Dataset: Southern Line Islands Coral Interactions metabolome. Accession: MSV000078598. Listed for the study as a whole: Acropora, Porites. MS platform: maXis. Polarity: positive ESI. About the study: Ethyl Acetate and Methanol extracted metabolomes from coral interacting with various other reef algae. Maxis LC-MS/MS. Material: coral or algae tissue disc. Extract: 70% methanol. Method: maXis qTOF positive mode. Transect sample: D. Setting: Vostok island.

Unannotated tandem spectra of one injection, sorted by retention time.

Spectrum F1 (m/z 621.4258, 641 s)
peak_mz	intensity
621.419	1.000
619.445	0.287
619.400	0.550
619.247	0.186
555.346	0.190
524.470	0.225
521.607	0.186
520.585	0.205
401.306	0.229
303.154	0.233
291.197	0.190
286.320	0.186
269.255	0.217
249.230	0.225
236.135	0.213
233.159	0.182
226.951	0.279
216.920	0.240
207.142	0.202
193.123	0.178
151.142	0.205
125.133	0.209

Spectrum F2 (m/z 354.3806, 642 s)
peak_mz	intensity
352.232	0.456
352.199	0.470
336.359	0.456
335.126	0.735
313.195	0.500
309.336	0.441
298.311	0.750
285.298	0.559
284.298	1.000
257.266	0.603
229.102	0.573
226.881	0.559
199.107	0.573
188.010	0.544
185.111	0.661
153.052	0.529
141.149	0.882
136.090	0.632
135.001	0.617
134.098	0.529
112.109	0.677
111.116	0.559

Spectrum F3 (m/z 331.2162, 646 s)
peak_mz	intensity
329.195	0.717
291.159	0.326
275.139	0.500
263.124	0.783
263.086	0.978
241.273	0.304
237.121	0.783
228.912	0.369
222.985	0.674
203.100	0.369
193.084	0.543
191.164	0.500
189.166	0.739
189.012	0.500
184.108	0.783
181.075	0.783
161.131	1.000
123.082	0.696
115.129	0.783

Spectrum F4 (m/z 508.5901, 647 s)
peak_mz	intensity
506.564	1.000
506.341	0.575
505.341	0.278
493.558	0.229
492.557	0.232
491.257	0.182
469.362	0.179
421.219	0.179
417.308	0.189
417.254	0.264
284.296	0.275
282.315	0.250
280.134	0.171
258.281	0.250
254.285	0.232
205.205	0.193
180.101	0.182
163.107	0.171
152.152	0.175
139.075	0.175
121.105	0.196
81.105	0.175

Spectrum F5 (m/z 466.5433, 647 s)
peak_mz	intensity
464.307	0.433
463.533	0.243
463.303	1.000
406.289	0.370
405.266	0.216
403.222	0.216
393.225	0.194
341.249	0.194
302.184	0.207
292.152	0.203
279.109	0.216
277.256	0.284
277.144	0.221
265.179	0.225
239.154	0.216
223.094	0.306
217.862	0.221
214.261	0.212
209.076	0.234
194.120	0.207
181.086	0.216
97.065	0.194

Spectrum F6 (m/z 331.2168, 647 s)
peak_mz	intensity
329.195	1.000
315.079	0.281
286.256	0.500
284.149	0.406
273.183	0.578
251.122	0.453
242.140	0.328
240.260	0.656
233.856	0.594
231.134	0.547
229.108	0.516
215.136	0.531
207.825	0.234
205.085	0.891
188.094	0.781
183.100	0.547
179.149	0.422
149.091	0.234
123.120	0.719

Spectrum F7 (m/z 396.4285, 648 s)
peak_mz	intensity
394.264	0.088
394.199	0.081
378.425	0.083
283.063	0.090
240.189	0.088
222.193	0.086
209.077	0.090
193.125	0.085
180.988	0.079
179.112	0.129
176.101	0.088
173.174	0.092
172.171	1.000
158.150	0.140
154.161	0.189
153.064	0.077
151.110	0.096
144.139	0.086
135.121	0.105
125.106	0.079
119.085	0.077
107.081	0.085

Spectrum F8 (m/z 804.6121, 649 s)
peak_mz	intensity
802.588	0.416
801.625	0.257
801.572	0.376
800.635	0.436
670.454	0.238
635.441	0.228
560.475	0.238
495.566	0.629
495.253	0.277
494.563	1.000
466.540	0.243
466.253	0.267
389.194	0.228
377.264	0.252
367.173	0.223
311.932	0.243
293.163	0.257
277.137	0.243
258.275	0.223
234.130	0.243
165.050	0.223
153.162	0.223

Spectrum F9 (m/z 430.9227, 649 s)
peak_mz	intensity
429.303	0.440
375.269	0.186
373.301	0.213
367.131	0.151
345.220	0.161
303.164	0.168
277.144	0.148
276.131	0.144
267.143	0.144
262.221	0.186
249.117	0.161
235.130	0.155
223.131	0.151
187.151	0.230
187.116	0.158
177.082	0.158
177.035	0.141
165.090	0.161
158.964	1.000
149.096	0.172
140.044	0.151
97.062	0.151

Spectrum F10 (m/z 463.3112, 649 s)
peak_mz	intensity
461.322	0.581
461.275	1.000
461.218	0.457
460.346	0.533
405.263	0.638
405.235	0.524
403.316	0.543
403.228	0.829
402.331	0.476
401.300	0.600
393.178	0.447
385.246	0.495
337.171	0.847
335.188	0.476
333.201	0.447
333.132	0.457
263.118	0.609
247.130	0.419
221.194	0.476
207.091	0.495
163.087	0.419
131.082	0.486

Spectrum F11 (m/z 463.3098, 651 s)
peak_mz	intensity
461.344	0.515
461.307	1.000
461.296	0.614
443.361	0.495
403.312	0.505
401.307	0.565
321.170	0.465
317.211	0.505
242.282	0.475
235.145	0.565
235.123	0.455
230.006	0.465
223.149	0.465
207.136	0.495
206.112	0.475
193.084	0.763
187.034	0.545
185.120	0.763
179.064	0.465
123.042	0.763
122.053	0.505
111.080	0.525

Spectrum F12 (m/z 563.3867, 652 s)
peak_mz	intensity
561.478	0.514
561.421	0.838
560.489	0.519
560.459	0.408
560.379	0.279
543.365	0.408
520.580	0.274
510.570	0.352
503.449	0.302
433.267	0.329
420.753	0.307
381.225	0.285
361.272	0.290
309.178	0.290
284.291	0.491
282.313	0.341
237.145	0.290
226.955	1.000
219.112	0.313
165.088	0.318
158.961	0.430
151.034	0.274

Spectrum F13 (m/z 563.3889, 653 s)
peak_mz	intensity
561.875	0.175
561.500	0.196
561.434	0.475
561.375	0.395
561.330	0.451
560.406	0.262
493.297	0.199
464.223	0.171
428.200	0.171
349.206	0.199
335.214	0.206
323.142	0.322
309.161	0.171
294.156	0.178
282.316	0.367
277.923	0.182
251.119	0.339
237.118	0.175
226.952	1.000
222.098	0.171
158.964	0.266
111.115	0.178

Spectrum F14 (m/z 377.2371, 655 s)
peak_mz	intensity
375.244	1.000
333.169	0.189
317.210	0.443
295.182	0.208
290.149	0.193
261.073	0.226
251.085	0.208
248.098	0.198
238.152	0.203
223.089	0.217
220.136	0.241
207.140	0.193
205.083	0.175
203.178	0.212
195.089	0.189
193.090	0.175
179.118	0.212
179.064	0.208
173.025	0.250
153.054	0.208
136.139	0.208
123.045	0.175

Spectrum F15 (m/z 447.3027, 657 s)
peak_mz	intensity
445.351	1.000
445.273	0.557
445.230	0.463
431.291	0.254
391.290	0.249
387.284	0.338
378.282	0.289
328.809	0.313
327.277	0.244
307.145	0.229
303.223	0.274
299.185	0.304
279.149	0.249
266.318	0.219
259.021	0.234
226.956	0.283
223.084	0.254
194.131	0.274
179.064	0.229
123.120	0.224
123.036	0.408
109.102	0.239

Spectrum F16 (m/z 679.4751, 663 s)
peak_mz	intensity
677.584	0.478
677.442	1.000
664.440	0.424
663.456	0.622
601.385	0.487
551.340	0.505
456.257	0.514
430.371	0.406
415.335	0.396
379.209	0.406
357.337	0.415
333.170	0.460
326.062	0.433
322.206	0.406
321.310	0.469
309.239	0.424
297.086	0.406
294.208	0.442
270.983	0.640
226.953	0.667
187.097	0.396
123.080	0.406

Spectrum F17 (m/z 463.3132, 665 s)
peak_mz	intensity
461.417	0.318
461.325	0.734
461.284	1.000
461.277	0.578
460.394	0.338
445.262	0.448
420.354	0.331
403.355	0.318
403.323	0.357
400.346	0.331
389.195	0.344
274.111	0.331
264.159	0.312
263.128	0.318
237.115	0.286
223.102	0.273
199.096	0.273
193.086	0.312
189.087	0.318
185.128	0.344
179.083	0.292
147.122	0.455

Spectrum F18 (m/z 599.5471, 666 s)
peak_mz	intensity
599.538	1.000
597.563	0.306
597.511	0.269
597.443	0.337
597.397	0.224
597.313	0.215
596.628	0.195
596.055	0.150
566.840	0.156
541.491	0.181
540.758	0.153
532.996	0.187
531.339	0.213
375.318	0.184
331.166	0.164
283.341	0.153
253.148	0.142
226.953	0.533
178.136	0.164
175.125	0.150
171.838	0.167
158.965	0.286

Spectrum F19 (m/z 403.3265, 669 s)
peak_mz	intensity
401.295	0.931
401.258	0.685
396.389	0.575
356.347	0.616
343.124	0.753
341.168	0.699
335.221	1.000
333.180	0.657
305.143	0.562
304.170	0.603
291.153	0.589
277.114	0.671
273.179	0.562
271.146	0.712
267.156	0.685
249.162	0.685
233.117	0.753
221.144	0.589
219.106	0.562
217.087	0.575
186.132	0.575
135.002	0.685

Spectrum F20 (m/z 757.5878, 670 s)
peak_mz	intensity
755.645	0.657
755.448	0.510
754.639	0.667
753.980	0.520
753.675	0.883
692.534	0.461
688.428	0.598
508.578	0.697
423.133	0.471
420.887	0.500
403.198	0.490
375.259	0.471
352.895	0.765
341.099	0.481
284.921	0.588
270.982	0.569
249.180	0.510
229.063	0.530
226.951	1.000
175.134	0.490
160.967	0.471
135.005	0.559

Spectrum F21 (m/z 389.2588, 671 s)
peak_mz	intensity
389.253	1.000
387.324	0.082
387.181	0.134
331.155	0.098
305.202	0.095
297.340	0.079
294.276	0.073
291.154	0.084
273.173	0.075
251.136	0.089
240.134	0.079
233.132	0.079
225.206	0.081
223.857	0.086
223.090	0.089
207.103	0.079
203.842	0.073
188.984	0.086
181.212	0.073
149.020	0.073
123.038	0.077
120.987	0.095

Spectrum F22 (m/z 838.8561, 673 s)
peak_mz	intensity
715.632	0.188
702.857	0.188
634.949	0.160
592.977	0.188
560.529	0.226
508.575	0.219
498.903	0.328
495.580	0.317
494.562	0.230
430.915	1.000
425.243	0.185
373.327	0.178
363.927	0.237
362.925	0.871
344.237	0.174
339.086	0.219
322.676	0.188
305.132	0.195
294.937	0.226
227.956	0.167
226.951	0.721
151.090	0.188

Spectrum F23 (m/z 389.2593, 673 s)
peak_mz	intensity
387.237	1.000
387.198	0.718
371.204	0.577
369.958	0.577
341.197	0.620
333.204	0.563
331.182	0.620
330.217	0.930
323.220	0.563
317.198	0.620
289.139	0.620
276.822	0.648
271.140	0.577
265.133	0.563
257.106	0.690
251.120	0.620
235.114	0.732
221.103	0.563
165.126	0.732
139.070	0.577
137.108	0.746
131.963	0.577

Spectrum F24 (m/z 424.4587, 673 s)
peak_mz	intensity
422.445	0.434
408.140	0.491
405.122	0.443
399.883	0.519
385.185	0.660
361.421	0.415
351.233	0.424
323.338	0.491
295.198	0.453
287.095	0.500
284.105	0.528
228.231	1.000
201.205	0.500
200.207	0.443
197.112	0.415
194.128	0.528
193.128	0.472
179.069	0.528
170.024	0.424
139.106	0.424
137.134	0.415
123.040	0.641

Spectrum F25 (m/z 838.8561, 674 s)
peak_mz	intensity
609.541	0.140
566.892	0.231
560.514	0.143
508.580	0.146
498.900	0.251
496.831	0.143
494.568	0.269
487.268	0.143
474.411	0.140
431.919	0.157
430.912	1.000
412.450	0.174
393.257	0.137
363.925	0.200
362.924	0.306
346.342	0.134
326.100	0.131
297.085	0.146
294.939	0.191
281.091	0.131
226.954	0.448
139.113	0.131

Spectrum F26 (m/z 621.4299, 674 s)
peak_mz	intensity
619.494	0.559
619.388	1.000
618.631	0.471
618.413	0.539
586.424	0.451
585.509	0.461
584.402	0.480
562.536	0.431
553.326	0.696
520.573	0.941
507.539	0.471
465.416	0.510
367.192	0.431
284.293	0.471
284.263	0.490
278.205	0.510
270.308	0.549
269.239	0.422
243.209	0.441
226.953	0.755
216.931	0.745
121.101	0.431

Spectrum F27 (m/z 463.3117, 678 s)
peak_mz	intensity
461.355	1.000
461.316	0.539
461.271	0.800
445.311	0.327
427.356	0.285
403.318	0.309
401.272	0.406
394.280	0.309
377.195	0.442
359.321	0.315
351.192	0.382
349.159	0.303
333.201	0.339
332.250	0.297
282.323	0.473
249.152	0.279
233.226	0.267
209.106	0.267
203.100	0.297
190.054	0.285
175.039	0.333
123.041	0.267

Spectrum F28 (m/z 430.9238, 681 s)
peak_mz	intensity
429.360	0.129
429.282	0.126
414.255	0.126
413.219	0.126
394.462	0.132
385.239	0.135
377.264	0.126
375.330	0.219
373.335	0.150
373.223	0.126
371.208	0.132
341.238	0.126
305.181	0.132
291.163	0.153
226.945	0.162
217.166	0.129
188.974	0.141
179.099	0.144
161.058	0.129
159.965	0.138
158.965	1.000
145.029	0.147

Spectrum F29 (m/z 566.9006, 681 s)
peak_mz	intensity
565.384	0.178
564.608	0.165
564.383	0.134
563.426	0.083
563.363	0.105
546.312	0.085
520.583	0.102
510.553	0.079
478.536	0.079
467.819	0.093
467.109	0.083
402.806	0.110
330.706	0.106
321.198	0.083
312.333	0.087
282.315	0.334
246.180	0.083
226.950	1.000
178.096	0.082
158.963	0.309
139.083	0.080
123.040	0.121

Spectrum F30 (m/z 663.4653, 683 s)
peak_mz	intensity
661.370	0.280
629.086	0.264
608.397	0.222
607.390	0.805
600.866	0.207
563.301	0.195
552.332	0.299
551.331	1.000
524.334	0.195
497.253	0.238
496.267	0.272
495.262	0.510
431.933	0.188
393.261	0.195
352.234	0.195
320.865	0.203
303.199	0.184
283.267	0.241
251.154	0.188
226.949	0.425
210.083	0.199
164.149	0.195

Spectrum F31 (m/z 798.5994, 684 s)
peak_mz	intensity
796.540	0.672
795.688	0.397
795.528	0.322
692.835	0.259
566.894	0.264
510.109	0.259
466.826	0.253
410.437	0.356
360.164	0.293
349.223	0.328
321.167	0.253
313.199	0.253
311.195	0.322
309.162	0.282
308.182	0.253
242.921	0.253
226.954	0.305
223.135	0.276
165.058	0.276
137.112	0.626
136.113	1.000
134.114	0.282

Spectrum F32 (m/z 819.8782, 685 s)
peak_mz	intensity
817.620	0.040
755.675	0.035
571.333	0.039
523.590	0.062
522.601	0.042
508.581	0.074
498.537	0.035
494.569	0.043
412.440	0.145
411.438	0.317
410.436	1.000
404.739	0.035
401.758	0.035
269.972	0.039
242.940	0.035
229.148	0.034
226.954	0.055
217.105	0.044
191.101	0.035
157.104	0.039
155.157	0.034
136.113	0.034

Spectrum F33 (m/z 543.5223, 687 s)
peak_mz	intensity
541.488	1.000
541.424	0.161
541.355	0.298
540.358	0.240
494.351	0.143
485.359	0.237
483.396	0.263
483.366	0.140
482.319	0.152
477.321	0.137
388.284	0.143
334.289	0.146
309.182	0.146
308.200	0.161
285.110	0.143
277.133	0.149
275.153	0.143
263.123	0.143
259.116	0.167
189.087	0.269
159.081	0.140
158.962	0.213

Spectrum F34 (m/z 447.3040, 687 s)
peak_mz	intensity
445.346	0.549
445.282	1.000
445.236	0.214
391.176	0.218
390.244	0.185
387.305	0.278
369.240	0.181
363.241	0.177
359.296	0.198
305.188	0.202
293.123	0.177
249.115	0.194
237.116	0.234
235.127	0.218
233.145	0.177
221.091	0.234
219.086	0.177
196.183	0.194
193.078	0.391
188.989	0.181
158.983	0.222
125.024	0.210

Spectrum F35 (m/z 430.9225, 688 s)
peak_mz	intensity
429.333	0.123
429.319	0.125
429.265	0.151
429.230	0.095
428.391	0.084
402.823	0.102
373.269	0.123
373.162	0.076
361.271	0.097
357.239	0.079
331.189	0.084
318.846	0.097
253.142	0.074
247.128	0.074
227.953	0.132
226.953	1.000
205.085	0.076
163.064	0.079
159.976	0.091
158.963	0.810
132.999	0.083
120.985	0.083

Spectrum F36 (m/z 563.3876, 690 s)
peak_mz	intensity
561.453	0.168
561.377	0.168
561.327	0.272
560.535	0.178
560.461	0.173
544.431	0.116
510.560	0.119
499.418	0.123
496.332	0.121
449.362	0.111
448.363	0.111
284.296	0.158
282.315	0.163
263.126	0.126
249.115	0.111
242.249	0.119
240.274	0.116
226.953	1.000
158.965	0.464
122.102	0.111
107.011	0.121
79.971	0.116

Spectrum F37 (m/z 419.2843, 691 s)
peak_mz	intensity
419.278	1.000
417.297	0.262
417.261	0.333
416.422	0.179
375.177	0.151
375.123	0.145
359.292	0.134
359.262	0.182
359.156	0.129
345.299	0.137
331.182	0.120
329.221	0.137
281.158	0.126
281.105	0.137
261.151	0.126
235.135	0.162
217.082	0.123
205.117	0.129
166.062	0.165
158.965	0.204
155.073	0.120
105.068	0.120

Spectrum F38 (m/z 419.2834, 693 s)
peak_mz	intensity
417.321	0.827
417.283	1.000
417.246	0.534
403.242	0.316
372.278	0.338
353.665	0.308
351.188	0.308
347.257	0.338
345.198	0.308
335.217	0.308
333.197	0.466
331.184	0.406
317.195	0.331
273.146	0.331
249.174	0.331
236.101	0.308
230.118	0.338
215.033	0.316
195.109	0.293
159.096	0.308
109.061	0.301
90.976	0.293

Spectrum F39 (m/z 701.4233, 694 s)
peak_mz	intensity
699.637	0.226
699.616	0.167
699.570	0.285
699.471	0.167
699.407	0.139
698.712	0.155
698.663	0.158
698.623	0.198
639.506	0.146
511.825	0.139
477.246	0.167
472.445	0.155
430.912	0.167
419.276	0.158
368.700	0.158
362.928	0.499
338.185	0.170
294.939	0.214
226.950	1.000
196.997	0.207
189.105	0.142
157.101	0.161

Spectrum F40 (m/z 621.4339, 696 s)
peak_mz	intensity
619.566	0.385
619.499	0.596
619.469	0.596
619.382	0.529
618.529	0.423
577.338	0.423
520.568	0.423
419.038	0.490
417.141	0.404
392.327	0.385
321.203	0.385
281.135	0.385
268.173	0.394
245.117	0.404
243.089	0.538
237.119	0.442
226.952	0.904
223.090	0.413
216.932	1.000
201.185	0.423
177.049	0.413
139.074	0.433

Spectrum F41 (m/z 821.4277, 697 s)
peak_mz	intensity
819.708	0.152
819.656	0.339
818.694	0.213
818.641	0.247
687.624	0.144
687.447	0.141
686.436	0.572
685.439	1.000
685.313	0.141
577.272	0.147
563.407	0.155
557.887	0.138
524.619	0.170
522.606	0.296
481.052	0.144
447.908	0.152
226.952	0.149
226.121	0.138
162.129	0.227
162.090	0.152
161.107	0.356
157.100	0.313

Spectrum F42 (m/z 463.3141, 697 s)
peak_mz	intensity
461.353	0.474
461.281	1.000
445.206	0.338
419.279	0.384
407.303	0.481
403.324	0.384
389.259	0.413
334.304	0.361
321.188	0.338
293.131	0.609
287.211	0.353
281.159	0.391
279.157	0.353
277.145	0.474
264.141	0.399
233.191	0.331
195.140	0.369
193.084	0.346
177.092	0.353
155.110	0.391
135.008	0.451
90.980	0.384

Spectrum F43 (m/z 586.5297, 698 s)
peak_mz	intensity
586.521	1.000
583.909	0.222
583.293	0.130
565.350	0.141
525.393	0.122
523.338	0.127
519.225	0.122
443.341	0.127
415.245	0.183
378.217	0.125
377.265	0.133
353.147	0.155
345.159	0.125
325.053	0.127
291.215	0.122
286.309	0.122
257.085	0.119
233.084	0.161
226.952	0.227
208.072	0.133
199.037	0.133
153.052	0.130

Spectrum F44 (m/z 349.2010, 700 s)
peak_mz	intensity
347.267	0.481
347.203	1.000
347.178	0.704
343.780	0.167
307.163	0.741
305.129	0.269
303.227	0.296
303.192	0.296
294.225	0.324
292.121	0.389
265.140	0.306
257.094	0.176
235.136	0.269
233.108	0.222
227.022	0.241
222.155	0.296
207.088	0.213
178.088	0.361
169.045	0.343
161.131	0.315
123.096	0.324
123.056	0.306

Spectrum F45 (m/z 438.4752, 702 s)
peak_mz	intensity
365.226	0.799
361.243	0.818
353.169	0.854
348.299	0.945
317.247	0.799
307.142	0.945
301.105	1.000
284.301	0.873
281.174	0.963
271.149	0.909
214.211	0.781
212.124	0.781
193.056	0.909
181.086	0.836
179.111	0.799
169.052	0.781
164.930	0.818
158.960	0.818
153.091	0.763
124.081	0.818
108.075	0.799
107.089	0.945

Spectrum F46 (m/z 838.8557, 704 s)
peak_mz	intensity
566.879	0.222
541.852	0.170
523.599	0.354
522.597	0.365
498.891	0.333
488.346	0.170
473.420	0.181
455.220	0.181
454.494	0.201
431.922	0.233
430.914	1.000
363.937	0.201
362.928	0.806
362.238	0.167
345.140	0.167
303.230	0.184
298.243	0.201
294.944	0.431
270.974	0.201
226.951	0.802
158.964	0.292
150.136	0.174

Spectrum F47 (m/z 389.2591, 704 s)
peak_mz	intensity
389.254	1.000
387.232	0.243
384.857	0.093
347.247	0.089
335.239	0.095
333.202	0.084
333.161	0.173
319.184	0.089
287.153	0.150
277.204	0.088
273.294	0.125
251.126	0.089
235.126	0.111
193.082	0.095
189.087	0.088
188.983	0.144
187.146	0.088
183.068	0.084
176.083	0.082
161.108	0.088
131.970	0.103
124.045	0.091

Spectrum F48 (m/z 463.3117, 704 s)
peak_mz	intensity
463.305	1.000
461.357	0.124
461.277	0.290
445.255	0.172
402.312	0.094
376.299	0.096
349.215	0.098
347.147	0.136
328.730	0.102
327.814	0.092
321.242	0.116
317.206	0.092
309.175	0.102
259.176	0.096
257.068	0.090
242.112	0.108
221.076	0.152
193.201	0.096
191.068	0.108
180.080	0.126
153.050	0.148
127.042	0.092

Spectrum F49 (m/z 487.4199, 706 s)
peak_mz	intensity
485.389	1.000
485.297	0.405
471.305	0.388
444.326	0.388
431.304	0.397
428.320	0.397
427.320	0.526
426.235	0.423
390.842	0.388
361.260	0.483
351.188	0.397
335.214	0.405
305.195	0.448
298.305	0.405
292.170	0.517
275.133	0.388
263.132	0.388
226.954	0.595
221.082	0.405
219.033	0.466
173.077	0.397
158.967	0.655

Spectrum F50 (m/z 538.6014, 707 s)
peak_mz	intensity
536.570	1.000
536.507	0.188
536.360	0.278
520.581	0.402
496.290	0.214
471.257	0.214
439.422	0.303
437.497	0.256
423.240	0.184
335.126	0.197
334.085	0.184
299.296	0.192
284.296	0.299
283.324	0.299
268.298	0.214
266.298	0.201
238.253	0.188
235.124	0.218
231.140	0.184
212.244	0.184
211.092	0.201
164.917	0.179

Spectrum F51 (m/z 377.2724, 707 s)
peak_mz	intensity
375.233	1.000
359.231	0.389
333.191	0.417
317.149	0.417
305.209	0.398
250.187	0.380
249.110	0.417
247.722	0.454
241.051	0.519
233.069	0.352
210.080	0.389
197.112	0.426
179.149	0.426
179.107	0.426
175.118	0.407
159.086	0.343
156.068	0.361
146.062	0.426
137.053	0.343
125.106	0.389
122.099	0.491
121.066	0.389

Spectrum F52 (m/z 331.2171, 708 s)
peak_mz	intensity
281.922	0.880
273.154	0.900
263.121	0.760
261.127	0.640
232.233	0.760
226.072	0.280
223.030	1.000
222.012	0.740
197.878	0.340
195.061	0.760
177.011	0.600
171.142	0.300
171.124	0.660
167.143	0.860
135.118	0.940
119.083	0.580

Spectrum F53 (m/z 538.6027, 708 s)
peak_mz	intensity
536.577	1.000
522.972	0.255
493.556	0.364
331.130	0.266
304.125	0.250
293.119	0.266
285.290	0.305
284.295	0.413
282.315	0.669
282.277	0.261
280.324	0.250
273.162	0.261
268.297	0.375
256.261	0.277
254.282	0.457
251.138	0.250
226.252	0.332
201.015	0.272
200.945	0.310
177.088	0.266
135.086	0.277
103.961	0.310

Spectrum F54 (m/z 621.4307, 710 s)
peak_mz	intensity
619.384	0.613
618.903	0.487
618.551	0.478
618.445	0.613
562.870	0.450
531.407	0.469
520.576	0.604
483.293	0.667
369.193	0.405
352.893	0.415
329.184	0.415
298.304	0.415
283.324	0.459
258.278	0.433
226.946	0.730
216.927	1.000
195.097	0.622
193.085	0.405
175.062	0.567
157.104	0.469
134.019	0.433
109.025	0.424

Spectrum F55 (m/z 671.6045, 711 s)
peak_mz	intensity
669.947	0.359
669.579	0.756
669.452	0.466
636.917	0.336
622.414	0.351
605.480	0.367
583.578	0.435
529.459	0.344
522.594	0.359
438.271	0.389
391.297	0.435
361.273	0.336
329.701	0.374
283.269	0.435
273.186	0.367
245.113	0.397
226.952	1.000
206.129	0.359
197.073	0.427
165.119	0.336
146.093	0.412
117.151	0.359

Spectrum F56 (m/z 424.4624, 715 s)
peak_mz	intensity
422.341	0.722
422.305	0.852
406.207	0.722
376.331	0.888
369.184	0.778
363.227	0.796
309.205	0.963
293.131	0.722
288.052	0.722
252.144	0.796
238.116	0.908
235.095	1.000
223.135	0.926
220.110	0.870
201.203	0.908
191.247	0.870
172.172	0.796
124.125	0.963
124.087	0.796
109.097	0.778
105.074	0.722
89.918	0.908

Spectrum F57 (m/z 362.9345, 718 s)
peak_mz	intensity
361.271	0.765
361.195	0.641
361.101	0.186
301.147	0.141
293.204	0.167
293.178	0.170
264.124	0.147
236.133	0.147
235.088	0.150
233.118	0.147
229.142	0.154
226.951	0.510
207.129	0.154
205.117	0.160
159.969	0.154
158.965	1.000
153.099	0.225
151.037	0.144
135.904	0.173
128.832	0.154
123.038	0.183
119.086	0.160

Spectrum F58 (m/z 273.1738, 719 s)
peak_mz	intensity
254.112	0.616
247.907	0.981
243.045	0.923
204.180	0.693
199.144	0.827
176.131	0.596
161.134	0.693
151.110	1.000
149.070	0.962
135.119	0.693
135.052	0.769
135.005	0.500
133.100	0.866
119.092	0.866
109.098	0.365

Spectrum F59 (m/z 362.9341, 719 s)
peak_mz	intensity
361.308	0.323
361.271	0.603
361.230	1.000
361.203	0.372
361.170	0.486
360.218	0.195
324.339	0.181
305.227	0.174
301.137	0.152
299.197	0.181
291.150	0.160
278.146	0.152
273.192	0.152
231.170	0.152
226.952	0.585
221.861	0.163
221.115	0.184
193.007	0.156
180.070	0.156
179.145	0.174
158.966	0.627
137.064	0.167

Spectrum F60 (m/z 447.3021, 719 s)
peak_mz	intensity
445.364	1.000
445.328	0.963
445.285	0.400
445.272	0.575
445.255	0.525
387.213	0.463
380.003	0.294
369.301	0.306
334.136	0.325
301.186	0.381
279.200	0.294
277.154	0.319
274.071	0.294
263.119	0.319
245.060	0.287
226.947	0.300
194.087	0.306
190.977	0.300
179.104	0.306
174.941	0.375
158.964	0.387
123.115	0.281

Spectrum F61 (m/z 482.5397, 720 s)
peak_mz	intensity
480.547	1.000
480.507	0.269
479.294	0.339
465.520	0.274
439.255	0.258
438.284	0.242
399.236	0.247
391.247	0.285
378.166	0.280
260.128	0.253
254.281	0.253
244.039	0.274
237.060	0.263
235.136	0.269
212.990	0.242
199.155	0.290
165.058	0.253
161.849	0.258
137.055	0.237
132.999	0.247
130.168	0.242
122.110	0.274

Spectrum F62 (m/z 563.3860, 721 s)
peak_mz	intensity
561.508	0.228
561.471	0.140
561.409	0.101
561.347	0.298
560.832	0.111
560.428	0.084
478.537	0.098
400.107	0.086
377.183	0.087
362.922	0.116
361.274	0.084
312.318	0.101
284.290	0.163
282.318	0.224
277.184	0.144
268.301	0.106
263.163	0.146
226.951	1.000
191.180	0.094
158.965	0.195
139.036	0.089
137.061	0.089

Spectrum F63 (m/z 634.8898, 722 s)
peak_mz	intensity
632.436	0.098
632.392	0.069
631.557	0.086
631.522	0.146
631.459	0.069
597.382	0.069
532.367	0.069
522.589	0.094
444.392	0.069
430.911	0.067
378.975	0.067
362.922	0.155
352.891	0.066
309.056	0.073
294.935	0.076
244.947	0.066
226.952	1.000
218.929	0.079
207.109	0.073
177.088	0.082
158.964	0.265
125.111	0.092
